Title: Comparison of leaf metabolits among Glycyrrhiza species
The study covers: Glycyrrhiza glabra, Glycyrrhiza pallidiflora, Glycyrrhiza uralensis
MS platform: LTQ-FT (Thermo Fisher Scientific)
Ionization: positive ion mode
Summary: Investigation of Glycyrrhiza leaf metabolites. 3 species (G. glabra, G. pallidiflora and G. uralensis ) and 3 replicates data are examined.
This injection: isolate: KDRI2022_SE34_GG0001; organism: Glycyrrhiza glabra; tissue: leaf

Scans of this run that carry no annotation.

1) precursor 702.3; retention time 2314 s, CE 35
|m/z|int|
|:---|:---|
|289.1|3|
|345.1|5|
|357.1|4|
|380.3|1|
|413.1|34|
|505.2|2|
|517.3|7|
|573.2|100|
|613.3|10|
|646.2|2|
|684.2|2|

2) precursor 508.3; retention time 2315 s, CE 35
|m/z|int|
|:---|:---|
|241.2|4|
|271.2|1|
|273.1|40|
|297.2|2|
|311.2|1|
|329.1|100|
|353.2|1|
|371.2|1|
|395.1|4|
|419.3|3|
|437.1|2|
|455.2|1|
|473.1|2|
|490.5|1|
|491.2|14|

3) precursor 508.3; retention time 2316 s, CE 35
|m/z|int|
|:---|:---|
|241.2|5|
|273.1|39|
|297.1|2|
|311.2|2|
|329.1|100|
|353.1|1|
|377.2|1|
|395.2|3|
|419.2|2|
|437.2|1|
|455.1|2|
|473.0|2|
|491.1|16|

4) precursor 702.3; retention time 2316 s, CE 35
|m/z|int|
|:---|:---|
|289.2|2|
|345.0|6|
|357.1|4|
|380.2|1|
|413.1|33|
|505.3|2|
|517.2|7|
|573.2|100|
|613.3|11|
|634.2|2|
|646.2|2|
|684.2|3|

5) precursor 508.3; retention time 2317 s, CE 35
|m/z|int|
|:---|:---|
|205.2|1|
|241.1|5|
|271.2|1|
|273.1|39|
|297.2|2|
|311.2|1|
|329.0|100|
|353.2|1|
|371.0|1|
|395.2|4|
|419.2|2|
|437.2|2|
|455.1|2|
|473.0|2|
|490.4|3|
|491.2|17|

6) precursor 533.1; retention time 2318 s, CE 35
|m/z|int|
|:---|:---|
|285.1|100|

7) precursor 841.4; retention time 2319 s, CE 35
|m/z|int|
|:---|:---|
|277.2|3|
|291.2|4|
|353.0|3|
|389.3|3|
|395.2|4|
|407.4|9|
|413.2|10|
|425.3|4|
|435.4|25|
|441.3|29|
|453.3|100|
|471.3|88|
|489.0|8|
|565.3|6|
|583.1|4|
|611.3|11|
|615.4|4|
|628.5|6|
|629.2|47|
|646.9|23|
|664.9|9|
|679.3|3|
|787.2|4|
|796.5|5|
|797.4|14|
|804.7|7|
|822.4|10|
|823.3|17|

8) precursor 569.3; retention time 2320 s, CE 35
|m/z|int|
|:---|:---|
|259.1|3|
|295.2|1|
|309.2|3|
|389.2|1|
|407.3|11|
|431.3|2|
|457.2|39|
|458.2|2|
|471.2|100|
|472.3|6|
|487.3|13|
|551.3|5|

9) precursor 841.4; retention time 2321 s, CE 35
|m/z|int|
|:---|:---|
|237.2|2|
|277.3|3|
|291.1|6|
|352.9|5|
|359.3|2|
|389.3|4|
|395.4|4|
|407.4|9|
|413.3|15|
|423.4|2|
|425.3|5|
|435.3|20|
|441.3|33|
|453.3|100|
|471.2|100|
|489.0|9|
|565.2|5|
|583.2|5|
|593.2|3|
|611.2|14|
|629.2|58|
|646.8|30|
|665.1|6|
|786.9|3|
|797.3|4|
|805.0|12|
|822.5|6|
|823.2|14|

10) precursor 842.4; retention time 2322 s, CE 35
|m/z|int|
|:---|:---|
|407.5|13|
|413.3|12|
|435.4|30|
|436.3|10|
|441.3|23|
|442.2|14|
|453.3|99|
|454.3|18|
|455.1|7|
|471.2|100|
|472.3|32|
|611.1|11|
|613.4|11|
|615.5|6|
|628.7|10|
|629.3|42|
|630.3|15|
|646.9|33|
|648.0|12|
|679.4|9|
|680.4|8|
|780.5|6|
|797.3|11|
|798.4|31|
|799.2|7|
|809.6|9|
|823.3|27|
|824.4|24|

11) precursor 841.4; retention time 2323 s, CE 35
|m/z|int|
|:---|:---|
|291.2|5|
|305.2|4|
|389.3|4|
|395.3|4|
|407.3|9|
|413.2|12|
|423.3|3|
|425.3|4|
|435.3|20|
|441.3|27|
|453.3|90|
|471.2|100|
|489.0|7|
|565.2|3|
|583.1|6|
|593.3|4|
|611.3|13|
|615.2|4|
|628.7|10|
|629.3|42|
|646.3|4|
|646.9|26|
|665.0|5|
|787.2|4|
|797.4|6|
|805.2|9|
|822.4|3|
|823.2|25|

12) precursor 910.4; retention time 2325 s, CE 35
|m/z|int|
|:---|:---|
|309.2|45|
|341.1|19|
|351.2|36|
|365.2|77|
|375.2|20|
|383.2|19|
|389.2|24|
|393.1|29|
|397.2|19|
|407.1|81|
|421.3|100|
|431.2|63|
|439.2|25|
|449.2|46|
|463.2|73|
|473.2|32|
|487.2|41|
|505.3|56|
|529.2|21|
|535.1|19|
|553.1|44|
|571.2|32|
|577.2|23|
|591.2|21|
|609.2|52|
|619.2|20|
|633.3|18|
|717.3|29|

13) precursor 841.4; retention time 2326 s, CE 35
|m/z|int|
|:---|:---|
|237.2|3|
|291.2|5|
|316.8|3|
|352.8|4|
|395.4|4|
|407.4|7|
|413.3|11|
|435.3|22|
|441.2|27|
|453.3|93|
|471.2|100|
|489.0|5|
|565.1|4|
|583.1|3|
|593.3|6|
|611.3|12|
|615.2|5|
|628.6|7|
|629.2|42|
|646.9|26|
|664.8|8|
|679.2|4|
|759.5|4|
|787.3|4|
|797.3|8|
|804.8|12|
|822.7|22|
|823.4|14|

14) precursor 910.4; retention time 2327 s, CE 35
|m/z|int|
|:---|:---|
|309.1|43|
|351.2|37|
|365.2|77|
|375.1|22|
|383.3|22|
|389.2|22|
|393.2|28|
|397.3|21|
|407.2|71|
|421.3|100|
|431.2|69|
|439.2|21|
|449.2|42|
|463.3|86|
|473.2|26|
|487.3|42|
|505.2|46|
|529.3|24|
|535.2|21|
|553.3|39|
|571.2|28|
|577.1|20|
|589.2|20|
|591.1|26|
|609.2|50|
|627.0|19|
|675.2|20|
|717.2|26|

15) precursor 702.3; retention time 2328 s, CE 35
|m/z|int|
|:---|:---|
|357.2|14|
|383.2|1|
|411.1|5|
|413.1|2|
|432.2|3|
|439.2|1|
|449.2|8|
|461.2|2|
|488.1|6|
|500.1|12|
|505.2|46|
|517.3|100|
|545.3|3|
|556.1|5|
|557.3|7|
|573.1|72|
|578.2|3|
|613.3|14|
|628.3|1|
|634.1|55|
|646.2|25|
|684.2|3|

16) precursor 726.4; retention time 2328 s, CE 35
|m/z|int|
|:---|:---|
|269.2|28|
|293.2|6|
|349.3|43|
|351.3|12|
|413.3|8|
|465.1|6|
|466.3|7|
|467.2|20|
|495.2|8|
|501.3|27|
|511.3|17|
|513.0|6|
|527.2|8|
|528.3|11|
|529.1|9|
|595.3|19|
|596.3|80|
|597.3|100|
|623.0|11|
|641.3|7|
|656.2|16|
|657.2|34|
|658.3|28|
|670.5|6|
|673.2|7|
|707.2|12|
|708.2|26|
|709.2|15|

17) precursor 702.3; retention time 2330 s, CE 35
|m/z|int|
|:---|:---|
|357.2|13|
|411.2|4|
|413.2|2|
|432.1|2|
|439.2|1|
|449.1|8|
|461.2|2|
|488.1|5|
|500.1|11|
|505.2|44|
|517.2|100|
|545.2|2|
|556.2|4|
|557.2|7|
|573.2|66|
|578.2|3|
|613.3|15|
|628.3|1|
|634.2|54|
|646.2|25|
|684.3|3|

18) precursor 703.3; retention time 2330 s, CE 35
|m/z|int|
|:---|:---|
|357.1|13|
|358.1|9|
|411.2|5|
|412.2|3|
|432.1|3|
|449.2|8|
|450.2|5|
|488.2|5|
|489.2|5|
|500.1|13|
|501.2|11|
|505.2|43|
|506.2|42|
|517.2|93|
|518.2|100|
|556.1|5|
|557.2|11|
|558.2|7|
|573.2|78|
|574.2|81|
|579.1|3|
|613.2|12|
|614.2|15|
|634.1|41|
|635.1|54|
|646.2|23|
|647.3|31|
|685.3|4|

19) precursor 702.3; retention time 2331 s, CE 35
|m/z|int|
|:---|:---|
|343.1|1|
|357.2|12|
|383.2|1|
|411.1|3|
|413.1|2|
|432.1|3|
|439.3|1|
|449.3|8|
|461.2|2|
|488.1|4|
|500.1|11|
|505.1|42|
|517.2|100|
|545.3|2|
|556.2|4|
|557.2|8|
|573.2|66|
|578.2|3|
|613.3|13|
|634.2|54|
|645.7|2|
|646.3|26|
|684.3|3|

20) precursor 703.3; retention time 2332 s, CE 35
|m/z|int|
|:---|:---|
|357.1|13|
|358.3|10|
|411.2|4|
|412.2|4|
|432.1|3|
|449.3|8|
|450.2|6|
|488.2|5|
|489.2|6|
|500.1|12|
|501.2|10|
|505.2|38|
|506.2|40|
|517.2|97|
|518.2|100|
|556.1|5|
|557.2|11|
|558.3|7|
|573.2|78|
|574.2|84|
|578.3|3|
|613.3|11|
|614.3|18|
|634.2|40|
|635.2|57|
|646.2|24|
|647.2|32|
|685.3|4|

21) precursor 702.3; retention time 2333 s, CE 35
|m/z|int|
|:---|:---|
|357.2|12|
|383.2|1|
|411.3|4|
|413.1|1|
|432.1|3|
|437.3|1|
|449.2|9|
|461.2|2|
|488.3|5|
|500.1|12|
|505.2|45|
|517.2|100|
|545.3|2|
|556.3|5|
|557.3|6|
|573.2|70|
|578.1|3|
|613.3|14|
|628.2|1|
|634.2|54|
|646.2|24|
|684.3|3|

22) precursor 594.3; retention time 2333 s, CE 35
|m/z|int|
|:---|:---|
|219.2|2|
|265.1|9|
|273.2|3|
|297.1|37|
|315.2|2|
|321.2|3|
|329.1|7|
|339.2|8|
|353.1|100|
|363.2|6|
|365.2|6|
|371.1|42|
|377.2|6|
|395.2|36|
|401.3|4|
|419.3|22|
|437.3|19|
|479.2|3|
|485.1|3|
|503.1|2|
|505.2|15|
|523.2|24|
|533.3|32|
|534.3|18|
|541.1|21|
|559.0|10|
|576.5|5|
|577.2|14|

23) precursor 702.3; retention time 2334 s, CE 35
|m/z|int|
|:---|:---|
|357.2|13|
|411.1|4|
|413.2|2|
|432.0|3|
|439.2|1|
|449.3|8|
|461.3|2|
|488.2|5|
|500.1|11|
|505.2|45|
|517.2|100|
|545.2|3|
|556.2|4|
|557.3|7|
|573.2|69|
|578.1|3|
|613.3|16|
|628.2|1|
|634.2|52|
|646.3|25|
|684.3|4|

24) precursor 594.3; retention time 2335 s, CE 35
|m/z|int|
|:---|:---|
|219.2|2|
|265.2|9|
|273.2|3|
|297.1|35|
|315.3|3|
|321.1|3|
|329.1|6|
|339.3|7|
|353.1|100|
|363.2|5|
|365.3|5|
|371.1|42|
|377.3|6|
|381.1|2|
|395.1|37|
|401.2|5|
|419.2|22|
|437.2|18|
|479.2|3|
|485.1|3|
|503.3|2|
|505.1|16|
|523.1|24|
|533.3|32|
|534.3|22|
|541.1|22|
|559.0|12|
|576.9|20|

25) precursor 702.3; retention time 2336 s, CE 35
|m/z|int|
|:---|:---|
|345.1|2|
|357.2|15|
|383.2|2|
|411.2|3|
|413.3|3|
|432.1|3|
|439.3|1|
|449.2|8|
|461.2|2|
|488.2|4|
|500.1|12|
|505.2|49|
|517.3|100|
|539.4|1|
|545.2|3|
|556.1|5|
|557.2|7|
|573.2|76|
|578.2|3|
|613.3|13|
|628.3|1|
|634.1|54|
|646.1|25|
|684.2|3|

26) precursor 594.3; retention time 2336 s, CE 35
|m/z|int|
|:---|:---|
|219.1|3|
|265.2|10|
|273.1|3|
|297.2|37|
|315.3|3|
|321.1|3|
|329.2|7|
|339.2|10|
|353.1|100|
|363.2|5|
|365.2|6|
|371.1|44|
|377.3|8|
|395.2|38|
|419.2|24|
|437.2|15|
|479.2|4|
|485.1|3|
|505.2|13|
|523.1|28|
|533.3|56|
|534.3|42|
|535.3|3|
|541.0|26|
|559.1|12|
|575.4|3|
|576.3|5|
|577.1|19|

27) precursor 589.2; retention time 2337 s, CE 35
|m/z|int|
|:---|:---|
|195.0|4|
|219.2|5|
|283.1|5|
|284.5|6|
|285.2|38|
|323.2|12|
|325.3|4|
|341.1|100|
|365.1|9|
|367.2|10|
|383.1|42|
|385.2|37|
|409.0|4|
|427.2|6|
|431.3|12|
|449.3|15|
|477.5|4|
|528.5|5|
|529.2|14|
|532.4|5|
|533.1|12|
|544.4|4|
|545.3|5|
|547.1|6|
|553.1|18|
|559.4|8|
|571.0|71|
|574.2|6|

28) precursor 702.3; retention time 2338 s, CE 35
|m/z|int|
|:---|:---|
|289.0|1|
|345.1|8|
|357.2|20|
|359.1|1|
|380.3|1|
|383.2|1|
|411.2|2|
|413.2|14|
|432.1|2|
|437.2|1|
|449.2|9|
|461.1|2|
|488.3|4|
|499.4|1|
|500.2|8|
|505.2|63|
|517.2|100|
|539.3|1|
|545.3|3|
|556.2|4|
|557.2|6|
|573.2|89|
|578.3|3|
|613.3|16|
|616.4|1|
|634.2|63|
|646.2|22|
|684.3|3|

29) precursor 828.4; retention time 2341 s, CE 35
|m/z|int|
|:---|:---|
|421.4|9|
|439.1|6|
|441.4|9|
|453.2|49|
|454.4|7|
|471.2|47|
|501.3|21|
|561.1|7|
|567.3|20|
|579.3|12|
|580.3|8|
|597.5|8|
|611.3|7|
|615.3|100|
|616.3|31|
|629.1|49|
|630.2|6|
|646.5|9|
|647.1|23|
|665.2|19|
|666.3|10|
|699.0|6|
|739.4|6|
|753.2|9|
|783.4|18|
|784.3|17|
|809.3|25|
|810.3|29|

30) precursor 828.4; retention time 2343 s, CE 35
|m/z|int|
|:---|:---|
|421.2|14|
|439.3|20|
|441.3|13|
|453.3|70|
|454.3|14|
|471.3|63|
|501.2|24|
|567.4|22|
|569.4|9|
|579.3|16|
|597.0|10|
|611.3|16|
|615.3|100|
|616.3|26|
|629.2|61|
|630.1|9|
|647.0|27|
|664.8|12|
|665.5|21|
|666.4|13|
|696.9|15|
|741.3|9|
|753.5|15|
|783.3|29|
|784.4|22|
|795.7|16|
|809.4|52|
|810.5|41|

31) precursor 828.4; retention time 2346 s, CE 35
|m/z|int|
|:---|:---|
|440.3|13|
|454.2|15|
|486.2|16|
|501.3|54|
|502.3|14|
|553.4|22|
|567.4|38|
|568.5|17|
|615.3|35|
|616.3|66|
|634.0|20|
|663.2|14|
|666.4|30|
|667.4|13|
|681.0|35|
|681.6|13|
|696.2|15|
|699.3|38|
|724.2|12|
|739.7|14|
|754.1|18|
|756.4|13|
|783.7|18|
|784.5|40|
|785.4|32|
|796.1|19|
|809.4|46|
|810.4|100|

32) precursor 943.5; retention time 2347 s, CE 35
|m/z|int|
|:---|:---|
|469.3|7|
|470.4|8|
|552.5|8|
|599.5|4|
|615.4|4|
|631.4|51|
|632.3|84|
|633.3|31|
|695.3|7|
|698.6|6|
|713.4|63|
|714.4|100|
|715.3|36|
|731.4|4|
|763.5|4|
|779.6|6|
|780.5|29|
|781.5|24|
|844.5|5|
|845.3|5|
|855.5|14|
|856.4|24|
|857.5|19|
|871.7|4|
|897.3|8|
|899.4|23|
|924.6|7|
|925.4|19|

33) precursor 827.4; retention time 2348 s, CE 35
|m/z|int|
|:---|:---|
|439.3|17|
|441.3|14|
|453.3|45|
|457.2|15|
|471.1|50|
|485.3|14|
|501.3|38|
|561.4|18|
|567.4|43|
|615.4|91|
|629.3|27|
|647.1|17|
|665.3|36|
|680.4|14|
|682.6|19|
|695.9|50|
|729.3|25|
|738.1|15|
|739.2|16|
|752.4|49|
|753.0|69|
|753.9|18|
|781.5|19|
|783.3|62|
|795.1|30|
|803.8|18|
|808.4|24|
|809.3|100|

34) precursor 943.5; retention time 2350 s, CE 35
|m/z|int|
|:---|:---|
|406.2|3|
|469.3|13|
|470.3|8|
|551.3|6|
|552.4|8|
|553.4|4|
|615.2|5|
|631.3|56|
|632.3|86|
|633.3|20|
|697.7|6|
|698.4|7|
|699.4|4|
|713.3|32|
|714.4|100|
|715.5|37|
|780.5|23|
|781.6|16|
|844.4|4|
|845.3|3|
|855.3|5|
|856.4|15|
|857.3|9|
|897.5|6|
|898.8|6|
|899.5|15|
|924.6|10|
|925.5|23|

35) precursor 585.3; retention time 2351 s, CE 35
|m/z|int|
|:---|:---|
|184.1|3|
|201.0|2|
|259.1|2|
|331.1|2|
|373.2|1|
|387.2|2|
|401.2|3|
|413.3|2|
|419.3|1|
|427.3|1|
|431.2|13|
|445.2|4|
|457.2|39|
|461.2|8|
|499.3|100|
|567.3|19|
|568.3|1|

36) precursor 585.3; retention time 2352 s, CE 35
|m/z|int|
|:---|:---|
|184.1|2|
|201.1|3|
|259.2|2|
|331.2|3|
|373.2|1|
|387.3|1|
|401.2|4|
|413.3|1|
|419.3|1|
|431.2|16|
|445.2|4|
|457.2|30|
|461.3|7|
|469.3|1|
|481.3|1|
|499.3|100|
|567.3|19|
|568.2|2|

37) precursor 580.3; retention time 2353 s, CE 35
|m/z|int|
|:---|:---|
|195.2|14|
|254.1|12|
|300.2|14|
|307.9|10|
|338.4|13|
|349.3|23|
|366.2|14|
|367.3|47|
|368.4|100|
|411.6|13|
|412.3|11|
|418.6|17|
|422.1|12|
|445.3|23|
|448.4|11|
|449.4|14|
|506.4|13|
|509.5|14|
|515.3|11|
|536.3|14|
|537.2|15|
|539.3|13|
|544.0|13|
|544.8|27|
|548.4|66|
|551.2|12|
|562.1|67|
|563.4|38|

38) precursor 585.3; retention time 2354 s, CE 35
|m/z|int|
|:---|:---|
|184.1|2|
|201.1|3|
|259.1|2|
|331.2|3|
|387.3|2|
|401.2|3|
|413.2|2|
|419.2|1|
|423.2|1|
|431.2|15|
|445.3|4|
|457.2|25|
|461.2|9|
|469.3|2|
|473.3|1|
|481.2|1|
|499.2|100|
|567.3|15|
|568.3|1|

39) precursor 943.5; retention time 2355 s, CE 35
|m/z|int|
|:---|:---|
|469.3|13|
|470.3|10|
|551.2|5|
|616.2|4|
|631.3|63|
|632.2|98|
|633.4|26|
|647.4|5|
|697.4|10|
|698.4|19|
|699.4|4|
|713.4|45|
|714.3|100|
|715.4|34|
|731.5|5|
|779.5|10|
|780.5|27|
|781.5|18|
|829.4|6|
|830.3|8|
|831.4|6|
|844.4|6|
|857.4|5|
|897.4|6|
|899.5|29|
|911.2|5|
|924.5|9|
|925.5|28|

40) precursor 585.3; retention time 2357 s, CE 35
|m/z|int|
|:---|:---|
|184.0|2|
|201.1|3|
|259.2|2|
|331.2|4|
|373.2|1|
|387.3|2|
|401.2|4|
|413.2|2|
|419.3|1|
|423.3|2|
|427.4|1|
|431.2|14|
|445.2|5|
|457.2|72|
|461.3|7|
|469.3|2|
|473.3|1|
|481.3|1|
|499.3|100|
|539.4|1|
|549.4|2|
|551.3|1|
|567.3|25|
|568.3|4|

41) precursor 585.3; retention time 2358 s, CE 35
|m/z|int|
|:---|:---|
|201.0|2|
|259.2|1|
|295.3|1|
|331.2|4|
|373.2|1|
|387.2|2|
|401.2|1|
|405.3|1|
|413.2|2|
|427.3|1|
|431.2|6|
|445.4|6|
|457.2|100|
|461.2|3|
|469.2|2|
|499.2|71|
|539.4|1|
|549.3|3|
|551.3|1|
|567.3|26|
|568.2|5|

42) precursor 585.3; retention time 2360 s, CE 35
|m/z|int|
|:---|:---|
|259.2|1|
|331.2|2|
|373.2|1|
|387.3|2|
|413.3|1|
|427.3|2|
|431.3|3|
|445.3|5|
|457.3|100|
|461.2|1|
|469.2|2|
|499.3|51|
|539.4|1|
|549.3|3|
|567.3|22|
|568.3|4|

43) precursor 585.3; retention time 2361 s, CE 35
|m/z|int|
|:---|:---|
|295.2|1|
|331.2|2|
|387.2|2|
|427.3|2|
|431.4|3|
|445.3|5|
|457.2|100|
|469.2|2|
|499.2|47|
|549.4|2|
|551.3|2|
|567.3|23|
|568.3|4|

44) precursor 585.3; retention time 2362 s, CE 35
|m/z|int|
|:---|:---|
|331.1|3|
|373.2|1|
|387.3|2|
|427.3|1|
|431.3|2|
|445.3|5|
|457.2|100|
|469.3|2|
|499.3|47|
|539.4|1|
|549.4|3|
|551.3|1|
|567.3|24|
|568.2|4|

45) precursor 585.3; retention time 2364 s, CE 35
|m/z|int|
|:---|:---|
|259.2|1|
|331.2|2|
|387.2|2|
|427.2|2|
|431.3|3|
|445.2|6|
|457.3|100|
|461.3|1|
|469.3|2|
|499.3|52|
|549.3|3|
|551.3|1|
|567.3|25|
|568.2|4|

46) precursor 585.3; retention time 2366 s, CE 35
|m/z|int|
|:---|:---|
|295.2|1|
|331.2|3|
|373.3|1|
|387.2|2|
|401.3|1|
|427.3|1|
|431.3|4|
|445.3|5|
|457.2|100|
|461.2|2|
|469.2|2|
|499.2|54|
|539.4|1|
|549.4|3|
|551.4|2|
|567.3|24|
|568.3|4|

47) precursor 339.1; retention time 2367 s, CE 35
|m/z|int|
|:---|:---|
|133.1|2|
|151.1|1|
|153.0|14|
|159.1|9|
|161.1|23|
|165.0|8|
|171.2|2|
|175.1|3|
|179.1|100|
|181.1|4|
|185.2|1|
|187.1|7|
|191.1|2|
|193.1|1|
|195.2|4|
|213.2|24|
|297.1|3|
|311.0|2|
|321.2|8|

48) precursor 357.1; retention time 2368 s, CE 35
|m/z|int|
|:---|:---|
|153.1|2|
|285.2|10|
|301.2|7|
|339.1|100|

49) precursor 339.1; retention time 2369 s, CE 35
|m/z|int|
|:---|:---|
|133.1|1|
|151.1|2|
|153.0|12|
|159.1|9|
|161.1|22|
|165.1|8|
|171.1|2|
|175.1|2|
|179.1|100|
|181.1|3|
|187.2|6|
|191.1|2|
|193.2|1|
|195.2|4|
|213.1|21|
|297.2|3|
|311.1|2|
|321.2|7|

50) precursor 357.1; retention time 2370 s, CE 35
|m/z|int|
|:---|:---|
|153.1|2|
|285.2|7|
|301.2|8|
|339.1|100|

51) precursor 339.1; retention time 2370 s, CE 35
|m/z|int|
|:---|:---|
|133.1|2|
|151.0|1|
|153.0|12|
|159.1|8|
|161.1|24|
|165.0|9|
|171.1|2|
|175.2|2|
|179.0|100|
|181.1|4|
|185.2|1|
|187.2|7|
|191.1|2|
|193.0|1|
|195.2|4|
|213.1|21|
|297.1|3|
|311.2|2|
|321.2|8|
